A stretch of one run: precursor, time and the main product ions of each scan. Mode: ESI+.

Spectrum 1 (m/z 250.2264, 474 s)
83.0628 (4), 84.0819 (6), 115.0751 (3), 124.0871 (51), 149.0695 (13), 166.1364 (43), 167.1531 (30), 208.1093 (4), 208.1829 (33), 208.1979 (7), 250.2292 (100)

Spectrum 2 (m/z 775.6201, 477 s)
184.0732 (94), 185.0759 (14), 377.1999 (10), 403.2137 (10), 617.5108 (21), 634.5829 (33), 715.4773 (100), 715.5569 (4), 758.5946 (5), 773.1718 (4)

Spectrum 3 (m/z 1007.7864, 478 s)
413.2654 (69), 617.5096 (100), 710.5671 (3), 1007.7856 (56)

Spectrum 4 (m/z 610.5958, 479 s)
100.1165 (9), 175.1476 (3), 245.2208 (15), 283.2754 (14), 313.2753 (9), 337.2617 (6), 337.2812 (43), 355.0677 (12), 369.3576 (25), 400.9888 (17), 535.4916 (20), 575.5103 (100), 592.6251 (5), 593.5455 (21), 593.6064 (10)

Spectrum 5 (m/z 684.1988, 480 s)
73.0482 (1), 147.0659 (2), 207.0328 (4), 221.0858 (7), 266.9975 (3), 281.0523 (4), 295.1045 (2), 324.9854 (1), 326.9754 (1), 341.0180 (24), 355.0698 (12), 400.9826 (3), 429.0866 (32), 475.0027 (1), 489.0620 (1), 563.0720 (1), 684.2028 (100)

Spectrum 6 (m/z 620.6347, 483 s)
88.1133 (10), 250.2525 (4), 262.2536 (43), 264.2694 (3), 280.2645 (6), 533.3494 (3), 572.5723 (2), 584.5781 (10), 602.5870 (100), 603.4068 (3), 603.5307 (2), 603.6035 (3)

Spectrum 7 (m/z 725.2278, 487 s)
59.0637 (13), 88.1110 (1), 104.0682 (2), 335.1254 (18), 413.2683 (13), 643.5331 (44), 643.5900 (7), 666.4714 (6), 666.5096 (8), 725.2267 (100)

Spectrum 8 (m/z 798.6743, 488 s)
113.1340 (3), 149.0237 (16), 167.0347 (6), 184.0736 (27), 261.1554 (4), 264.2704 (23), 279.1584 (8), 391.2847 (92), 577.5112 (3), 588.6183 (3), 600.6122 (14), 602.6154 (3), 618.6172 (47), 636.6286 (5), 657.6141 (5), 738.5683 (3), 738.5953 (4), 739.4671 (5), 739.5549 (6), 763.6429 (3), 780.6757 (100), 786.5975 (4)

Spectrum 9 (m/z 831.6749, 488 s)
59.0627 (2), 184.0725 (5), 641.6268 (1), 648.5029 (2), 650.6358 (1), 651.6500 (7), 668.6498 (3), 669.6567 (16), 758.5434 (1), 771.5435 (2), 771.6083 (1), 772.4902 (1), 772.5154 (1), 788.5469 (3), 813.6910 (1), 814.6544 (1), 823.6617 (2), 823.6892 (1), 824.6628 (1), 824.6856 (1), 825.6760 (1), 831.6784 (100)

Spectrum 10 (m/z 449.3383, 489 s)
59.0636 (75), 180.1156 (2), 350.3297 (2), 350.3442 (4), 411.2438 (3), 449.3378 (100)

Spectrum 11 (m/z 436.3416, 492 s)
57.0685 (3), 71.0900 (7), 88.1112 (4), 149.0223 (94), 167.0333 (12), 279.1635 (11), 353.1891 (6), 391.2820 (54), 391.3029 (12), 436.3383 (100)

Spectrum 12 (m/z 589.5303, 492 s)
59.0651 (11), 199.1396 (3), 516.4839 (8), 529.5403 (4), 553.5404 (1), 589.5370 (100)

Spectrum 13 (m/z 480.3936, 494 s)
88.1128 (76), 89.1157 (42), 90.0923 (2), 90.1235 (4), 100.1095 (2), 162.9493 (7), 264.2767 (2), 372.9734 (7), 411.3128 (7), 420.3185 (39), 421.3200 (10), 480.3980 (100)

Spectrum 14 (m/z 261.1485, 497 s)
83.0010 (6), 98.9767 (100), 99.9705 (5), 99.9805 (21), 140.0034 (39), 141.0014 (23), 141.0409 (5), 141.0518 (8), 158.9997 (23), 159.0255 (9), 159.0339 (4), 159.9959 (15), 160.0377 (12), 200.0239 (3), 219.1224 (7), 220.0594 (7)

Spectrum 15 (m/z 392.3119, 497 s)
57.0732 (2), 71.0877 (3), 121.0275 (3), 149.0238 (100), 150.0266 (51), 167.0348 (11), 168.0371 (6), 262.1520 (2), 279.1582 (3), 280.1624 (5)

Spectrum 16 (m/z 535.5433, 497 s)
57.0719 (8), 88.1149 (22), 97.0956 (6), 107.0838 (6), 143.1169 (8), 145.0109 (15), 146.0188 (8), 149.1394 (8), 163.1546 (4), 332.2096 (17), 363.1643 (12), 398.0369 (31), 419.2316 (64), 475.3025 (24), 475.4000 (7), 517.5203 (50), 518.4199 (100)

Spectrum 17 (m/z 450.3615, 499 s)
59.0634 (100), 60.0683 (26), 60.0846 (16), 60.0920 (5), 84.0794 (8), 88.1133 (12), 149.0210 (3), 162.9451 (7), 415.2452 (9), 420.3174 (38)

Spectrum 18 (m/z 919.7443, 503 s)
552.5180 (1), 576.5056 (5), 590.4384 (4), 604.5253 (5), 628.4756 (2), 654.6195 (3), 778.5994 (5), 778.6354 (3), 788.6127 (2), 788.6254 (4), 824.4865 (3), 832.6342 (2), 834.5933 (11), 837.6583 (8), 837.6879 (11), 857.6382 (2), 859.5469 (3), 859.6213 (2), 884.6780 (3), 884.7145 (4), 902.7051 (5), 919.7465 (100)

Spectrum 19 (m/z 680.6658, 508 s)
59.0636 (8), 381.2996 (9), 383.3061 (4), 439.2057 (5), 495.2640 (18), 551.3256 (14), 603.5294 (5), 607.3895 (35), 645.5768 (5), 662.6315 (3), 663.4559 (100), 680.6657 (78)

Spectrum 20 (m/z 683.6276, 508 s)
59.0621 (14), 293.2267 (16), 369.3567 (13), 397.3009 (14), 413.2933 (10), 579.5237 (17), 601.5840 (17), 647.4760 (6), 666.4588 (100)

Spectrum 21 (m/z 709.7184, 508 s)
59.0649 (3), 88.1124 (26), 165.0935 (2), 586.5869 (4), 586.5989 (2), 589.5210 (2), 589.5325 (2), 604.6013 (15), 622.6100 (8), 646.6754 (2), 649.5140 (1), 649.5391 (2), 649.5661 (4), 650.5557 (2), 692.4654 (2), 692.7254 (2), 709.7127 (100)

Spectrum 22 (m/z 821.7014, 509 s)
59.0638 (1), 184.0732 (1), 430.2554 (1), 519.3391 (1), 620.6252 (1), 632.6313 (2), 638.5874 (1), 638.6409 (9), 744.6054 (1), 761.4606 (1), 762.5635 (2), 762.6305 (21), 763.5923 (3), 763.6276 (1), 779.5883 (1), 786.5653 (1), 810.5574 (1), 819.0653 (2), 821.7028 (100)

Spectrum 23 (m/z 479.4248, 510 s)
88.1134 (100), 89.1168 (25)

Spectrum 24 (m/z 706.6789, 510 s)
59.0619 (9), 88.1138 (2), 263.2346 (2), 308.3013 (1), 461.3569 (1), 573.4749 (2), 573.4918 (2), 629.5321 (4), 630.6021 (2), 646.5752 (1), 671.5796 (1), 671.6838 (3), 689.6829 (3), 706.6776 (100)

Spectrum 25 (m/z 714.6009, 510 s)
135.1209 (4), 147.1163 (5), 203.1787 (3), 233.2235 (3), 259.2431 (3), 295.2277 (5), 367.3322 (5), 369.3522 (100), 385.3453 (12), 663.5542 (2), 663.5787 (5), 697.5641 (5), 714.6016 (93)

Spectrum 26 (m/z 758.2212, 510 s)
147.0656 (2), 184.0737 (4), 207.0329 (2), 221.0838 (5), 267.0001 (1), 281.0511 (22), 295.1032 (1), 326.9674 (2), 341.0169 (10), 355.0698 (7), 369.1214 (1), 400.9830 (1), 415.0368 (7), 429.0888 (11), 475.0097 (1), 503.1079 (16), 755.7950 (1), 758.2212 (100)

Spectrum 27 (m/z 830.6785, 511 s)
184.0745 (10), 395.3698 (4), 531.4069 (4), 533.4155 (2), 546.3628 (2), 557.4240 (3), 573.4774 (4), 575.5212 (2), 647.4975 (10), 764.5742 (2), 764.6088 (2), 771.4949 (5), 779.5989 (5), 795.6572 (2), 813.6443 (7), 822.6453 (3), 822.7120 (7), 823.6412 (8), 823.6757 (6), 824.6497 (3), 828.0007 (6), 830.6700 (100)

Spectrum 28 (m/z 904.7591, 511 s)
467.3663 (1), 489.3636 (2), 575.5025 (8), 587.4729 (3), 589.4879 (3), 591.4913 (2), 605.4641 (2), 613.4833 (6), 615.5002 (2), 631.4863 (2), 631.5062 (2), 745.5973 (5), 769.6314 (2), 816.7251 (1), 817.6910 (2), 817.7141 (3), 838.6667 (2), 851.7072 (4), 869.7308 (14), 887.7365 (4), 887.7643 (2), 904.7548 (100)

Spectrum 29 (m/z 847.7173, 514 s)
59.0640 (3), 184.0743 (7), 445.3542 (1), 580.5294 (1), 604.5316 (2), 759.5452 (1), 759.5847 (2), 760.5781 (28), 778.6227 (1), 781.5613 (1), 787.6254 (2), 788.5481 (1), 788.5660 (1), 788.5867 (2), 789.6126 (5), 789.6483 (2), 829.5554 (1), 829.6753 (2), 830.6879 (1), 837.6744 (3), 838.7026 (4), 847.7074 (100)

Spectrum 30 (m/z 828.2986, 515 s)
88.1126 (27), 184.0736 (26), 489.3608 (7), 527.3692 (10), 529.3834 (6), 529.4017 (5), 531.3947 (6), 555.4108 (44), 577.5220 (72), 603.5460 (11), 645.4716 (15), 645.5078 (9), 687.6334 (51), 768.6152 (8), 769.4584 (12), 769.4861 (12), 811.6420 (100), 811.6758 (10), 815.6628 (5), 816.6749 (6), 817.7119 (5), 828.2991 (94)

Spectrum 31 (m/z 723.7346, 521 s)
88.1136 (25), 264.2705 (3), 282.2864 (1), 369.3531 (5), 370.3573 (5), 551.3314 (1), 600.6125 (2), 607.3884 (1), 618.6198 (17), 636.5891 (1), 636.6348 (5), 663.4514 (5), 663.5555 (1), 670.5569 (1), 688.6116 (1), 706.5040 (1), 706.5963 (1), 706.6995 (1), 721.4279 (1), 723.7347 (100)

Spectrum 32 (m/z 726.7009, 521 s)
59.0623 (5), 59.0708 (3), 88.1141 (100), 89.1141 (5), 139.1125 (4), 336.1280 (4), 339.2975 (5), 357.2025 (3), 425.3407 (14), 453.3610 (7), 579.5576 (3), 607.5519 (8), 607.5772 (3), 620.6111 (8), 666.4873 (7), 666.5183 (10), 666.5519 (4), 667.4906 (6), 667.5053 (10), 668.6489 (4), 685.4344 (16)

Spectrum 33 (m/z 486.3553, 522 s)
88.1148 (39), 231.2370 (4), 427.3280 (5), 486.3489 (100)

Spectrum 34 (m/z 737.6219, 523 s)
59.0623 (7), 88.1137 (2), 102.1284 (1), 132.1426 (1), 178.9983 (1), 370.3552 (1), 431.2799 (1), 432.2808 (2), 432.3127 (1), 579.5093 (1), 579.5328 (6), 632.6551 (2), 638.6226 (2), 638.6654 (2), 650.6417 (4), 702.5742 (8), 702.6752 (1), 702.7100 (2), 719.5831 (2), 720.5857 (2), 720.7054 (2), 737.6186 (100)

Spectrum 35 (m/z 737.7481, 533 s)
88.1137 (28), 264.2715 (3), 282.2793 (1), 579.5317 (1), 614.6243 (2), 617.5583 (1), 632.6347 (18), 650.6437 (7), 677.5895 (1), 702.5690 (1), 737.7496 (100)

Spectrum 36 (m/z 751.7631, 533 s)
88.1140 (16), 89.1161 (2), 102.1288 (43), 264.2716 (4), 361.2381 (2), 383.2190 (2), 432.3442 (3), 545.3918 (1), 615.6113 (2), 616.6260 (2), 632.6395 (9), 633.6113 (4), 633.6399 (4), 634.6435 (17), 639.0267 (2), 650.6426 (5), 651.6592 (2), 652.6497 (5), 691.5847 (2), 734.7465 (3), 749.1783 (3), 751.7685 (100)

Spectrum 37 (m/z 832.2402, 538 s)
147.0655 (2), 207.0324 (2), 221.0846 (7), 266.9990 (3), 281.0514 (13), 295.1035 (1), 326.9683 (1), 341.0180 (5), 355.0705 (35), 400.9859 (1), 415.0368 (4), 429.0885 (7), 489.0576 (1), 503.1092 (6), 577.1226 (3), 815.2147 (2), 832.2399 (100)

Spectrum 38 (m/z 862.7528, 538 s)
261.2173 (2), 313.2759 (2), 545.4623 (6), 547.4719 (6), 549.4885 (14), 563.4691 (5), 564.4683 (2), 565.4788 (14), 571.4684 (10), 573.4894 (8), 575.5057 (13), 577.5134 (5), 589.4806 (16), 591.4896 (3), 599.4860 (1), 603.5246 (2), 617.5069 (3), 809.7054 (6), 827.7098 (73), 844.7306 (2), 845.7120 (6), 862.7449 (100)

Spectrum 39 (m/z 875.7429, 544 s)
59.0621 (10), 184.0730 (16), 549.4928 (8), 562.4826 (5), 564.4938 (7), 575.5262 (5), 576.4805 (8), 577.4754 (11), 577.5167 (15), 578.4860 (11), 587.4760 (5), 591.2399 (4), 602.5233 (8), 616.5198 (4), 618.5329 (4), 619.4741 (8), 787.6066 (16), 788.6135 (100), 815.4591 (4), 840.7043 (16), 858.7005 (16), 858.7397 (9)

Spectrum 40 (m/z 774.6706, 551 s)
88.1137 (5), 141.1253 (3), 184.0716 (19), 185.0776 (2), 263.2316 (3), 475.3837 (12), 477.3926 (100), 479.4120 (6), 491.4193 (10), 503.3934 (2), 573.5017 (3), 585.4801 (3), 599.4979 (88), 601.5075 (7), 689.5994 (3), 714.2579 (4), 756.5341 (5), 756.5943 (4), 757.6037 (5), 757.6374 (25), 757.7555 (4)

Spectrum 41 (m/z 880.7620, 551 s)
184.0717 (4), 261.2200 (2), 277.2132 (2), 313.2740 (2), 333.2433 (2), 467.3662 (2), 490.4005 (1), 499.4539 (1), 505.3899 (1), 545.4586 (1), 551.5029 (27), 573.4785 (8), 575.5046 (1), 589.4802 (28), 721.6041 (2), 811.7277 (4), 827.7197 (5), 829.7266 (10), 845.7301 (6), 862.7472 (5), 863.7230 (1), 880.7527 (100)

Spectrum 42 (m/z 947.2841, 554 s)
59.0627 (5), 100.1132 (1), 102.1230 (1), 601.5188 (1), 901.6922 (3), 934.7513 (1), 947.2822 (100)

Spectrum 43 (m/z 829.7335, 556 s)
59.0653 (7), 184.0736 (81), 243.2059 (5), 261.2115 (7), 261.2274 (5), 313.2743 (16), 317.2468 (8), 499.4486 (8), 545.4670 (9), 551.4993 (82), 573.4841 (100), 579.5256 (22), 624.5170 (5), 646.4811 (11), 646.5113 (5), 770.4440 (4), 770.4686 (4), 770.5007 (13), 811.7003 (24), 811.7240 (29), 812.6395 (9), 826.9774 (5)

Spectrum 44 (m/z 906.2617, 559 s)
147.0652 (1), 207.0310 (2), 221.0841 (5), 266.9979 (1), 281.0495 (6), 295.1010 (2), 326.9652 (1), 341.0171 (8), 355.0693 (17), 369.1219 (1), 400.9833 (1), 415.0368 (2), 429.0880 (24), 489.0585 (1), 503.1054 (2), 577.1245 (1), 651.1476 (1), 889.2324 (2), 903.3580 (1), 906.2568 (100)

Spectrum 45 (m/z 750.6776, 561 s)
88.1132 (100), 397.3870 (6), 445.2870 (5), 451.3788 (19), 453.3938 (46), 477.3992 (24), 479.4149 (19), 491.4059 (16), 493.4073 (5), 507.4418 (5), 519.4429 (9), 561.4821 (7), 575.5027 (31), 603.5303 (5), 715.5978 (15), 732.7039 (4), 732.7275 (7), 733.7574 (9), 733.7772 (5), 748.1464 (5)

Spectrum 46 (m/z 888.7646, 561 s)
277.2147 (3), 337.2744 (1), 543.4408 (2), 567.4424 (2), 569.4555 (7), 573.4910 (4), 575.5020 (17), 577.5199 (11), 587.4664 (1), 589.4827 (23), 591.4986 (25), 593.5125 (1), 597.4863 (2), 601.5175 (6), 603.5385 (2), 615.4971 (31), 617.5127 (4), 621.4879 (2), 623.4983 (2), 853.7292 (4), 871.7366 (41), 888.7558 (100)

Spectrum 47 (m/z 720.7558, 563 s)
59.0669 (3), 88.1131 (20), 102.1291 (16), 184.0812 (3), 369.3390 (4), 377.3622 (4), 579.4726 (3), 579.5342 (100), 579.7937 (5), 660.6183 (11), 685.6887 (3), 703.6037 (3), 703.6617 (4), 703.7225 (38), 703.7632 (6), 720.7521 (84)

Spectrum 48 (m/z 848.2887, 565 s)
88.1174 (2), 207.0308 (3), 208.0336 (3), 221.0856 (10), 222.0816 (4), 223.0814 (3), 281.0560 (4), 295.1003 (8), 296.1043 (4), 297.0994 (5), 369.1186 (4), 370.1205 (5), 371.1103 (6), 529.4132 (3), 551.4919 (4), 575.4968 (4), 575.5158 (4), 591.5010 (3), 761.5840 (7), 813.8214 (3), 831.2629 (7), 848.2871 (100)

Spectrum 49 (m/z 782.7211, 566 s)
88.1139 (14), 184.0724 (100), 523.4718 (17), 551.5033 (28), 599.5003 (12), 641.5820 (5), 723.4861 (14), 780.0621 (4)

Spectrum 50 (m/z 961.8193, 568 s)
88.1135 (45), 600.5057 (15), 601.5114 (26), 602.5180 (25), 604.5319 (21), 606.5555 (19), 616.5010 (11), 632.5621 (17), 642.5275 (15), 754.6076 (14), 794.6355 (16), 795.6185 (50), 811.6562 (10), 835.6484 (64), 875.6733 (44), 910.7913 (40), 926.7972 (61), 943.7342 (100), 943.7902 (14), 944.7305 (20), 944.7573 (12), 958.6458 (14)

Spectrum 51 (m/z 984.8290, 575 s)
88.1135 (26), 281.0508 (47), 282.0454 (28), 283.0451 (45), 355.0667 (29), 357.0655 (45), 429.0872 (29), 430.0871 (57), 431.0876 (66), 432.0899 (48), 433.0850 (36), 505.1087 (67), 506.0959 (31), 605.5441 (52), 607.5529 (27), 899.7659 (83), 933.7822 (42), 949.7701 (42), 949.8099 (38), 967.7353 (100), 967.7813 (31), 968.2631 (28)

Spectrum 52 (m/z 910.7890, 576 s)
88.1128 (3), 263.2376 (1), 341.2979 (1), 551.5072 (2), 575.5008 (28), 576.5020 (1), 579.5325 (17), 591.4952 (5), 599.5036 (5), 601.5219 (5), 603.5375 (6), 619.5281 (3), 623.5051 (3), 625.5229 (1), 637.4864 (1), 651.5438 (1), 875.7053 (1), 875.7501 (1), 875.7982 (1), 892.7877 (1), 893.7164 (6), 910.7788 (100)

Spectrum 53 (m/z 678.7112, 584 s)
71.0861 (3), 127.1487 (3), 185.1533 (4), 241.2139 (5), 255.2316 (3), 269.2629 (3), 283.2664 (4), 297.2771 (4), 311.2937 (3), 325.3114 (2), 353.3483 (3), 367.3634 (4), 369.3545 (9), 395.3937 (2), 423.4132 (2), 465.4695 (4), 580.5388 (9), 587.6224 (3), 643.6646 (11), 661.4586 (3), 661.6830 (56), 678.7089 (100)

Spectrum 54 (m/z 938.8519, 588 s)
88.1131 (96), 337.2775 (5), 575.5058 (8), 577.5164 (100), 579.5145 (5), 601.5233 (10), 603.5239 (5), 607.5665 (4), 619.5319 (5), 623.5090 (10), 625.5077 (9), 627.5342 (15), 665.5217 (8), 903.7400 (8), 921.7513 (19), 935.8284 (7)

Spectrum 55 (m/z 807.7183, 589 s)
184.0740 (52), 185.0768 (7), 495.4378 (14), 505.4019 (6), 509.4520 (5), 510.4405 (5), 510.4539 (3), 519.4323 (3), 533.4402 (3), 534.4359 (5), 547.4680 (11), 548.4852 (8), 549.4877 (4), 575.4922 (5), 575.5035 (5), 576.5074 (16), 577.4900 (6), 578.5111 (6), 603.5396 (3), 687.6365 (6), 747.6675 (4), 807.7144 (100)

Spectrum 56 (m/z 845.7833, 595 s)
263.2371 (4), 264.2397 (2), 545.4557 (6), 546.4600 (11), 547.4723 (68), 548.4750 (100), 549.4881 (5), 550.4928 (9), 571.4716 (5), 572.4752 (10), 573.4878 (23), 574.4915 (48), 575.5045 (5), 576.5067 (11), 599.5037 (31), 600.5066 (69), 602.5217 (5), 810.7048 (7), 828.7145 (61), 843.0409 (4)

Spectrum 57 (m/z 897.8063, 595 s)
263.2362 (2), 337.2751 (2), 575.4968 (3), 576.5013 (5), 577.5087 (6), 578.5115 (4), 597.4844 (7), 598.4890 (16), 599.5027 (57), 600.5061 (100), 601.5152 (8), 602.5214 (15), 862.7352 (5), 880.7446 (62), 894.8997 (2)

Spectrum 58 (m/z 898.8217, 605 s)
263.2369 (3), 337.2741 (3), 339.2891 (3), 575.5022 (6), 576.5049 (11), 577.5107 (11), 578.5203 (4), 579.5237 (3), 597.4849 (4), 598.4904 (10), 599.5013 (75), 600.5071 (21), 601.5157 (100), 602.5232 (11), 603.5272 (17), 624.5063 (6), 625.5096 (10), 627.5254 (3), 863.7432 (7), 881.7534 (65), 895.9142 (3)

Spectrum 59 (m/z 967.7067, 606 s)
88.1132 (12), 89.1170 (1), 964.6377 (1), 967.7126 (100)

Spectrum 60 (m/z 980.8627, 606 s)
88.1142 (1), 100.1133 (2), 102.1287 (17), 281.0494 (1), 291.2329 (1), 504.1074 (1), 963.7292 (3), 980.8572 (100)

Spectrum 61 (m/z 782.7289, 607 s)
184.0731 (21), 239.2366 (2), 481.4272 (4), 495.4338 (8), 509.4553 (67), 523.4726 (34), 537.4860 (37), 551.5037 (17), 565.5161 (3), 579.5300 (2), 641.6014 (2), 782.7225 (100)

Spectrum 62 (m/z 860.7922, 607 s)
263.2364 (5), 539.4952 (3), 560.4734 (7), 561.4865 (66), 562.4918 (14), 563.4998 (100), 564.5102 (4), 565.5129 (10), 573.4879 (13), 574.4943 (4), 575.5009 (39), 576.5072 (6), 577.5100 (9), 586.4865 (4), 587.4982 (51), 589.5204 (14), 600.5063 (5), 601.5153 (71), 602.5197 (10), 603.5272 (19), 759.5704 (8), 843.7387 (35)

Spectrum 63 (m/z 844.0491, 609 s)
217.1892 (11), 513.4548 (48), 786.5995 (100), 789.8251 (80), 825.8672 (41)

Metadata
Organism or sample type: Mus musculus
Study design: Lipidomics of plasma, kidney, sciatic nerve and retina from control (db/m) and diabetic (db/db) mice. The study compares diabetic with control animals within each tissue to look at microvascular complications.
Genotype: db/db
Enos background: +/+
Health: diabetic
Material: plasma
Project: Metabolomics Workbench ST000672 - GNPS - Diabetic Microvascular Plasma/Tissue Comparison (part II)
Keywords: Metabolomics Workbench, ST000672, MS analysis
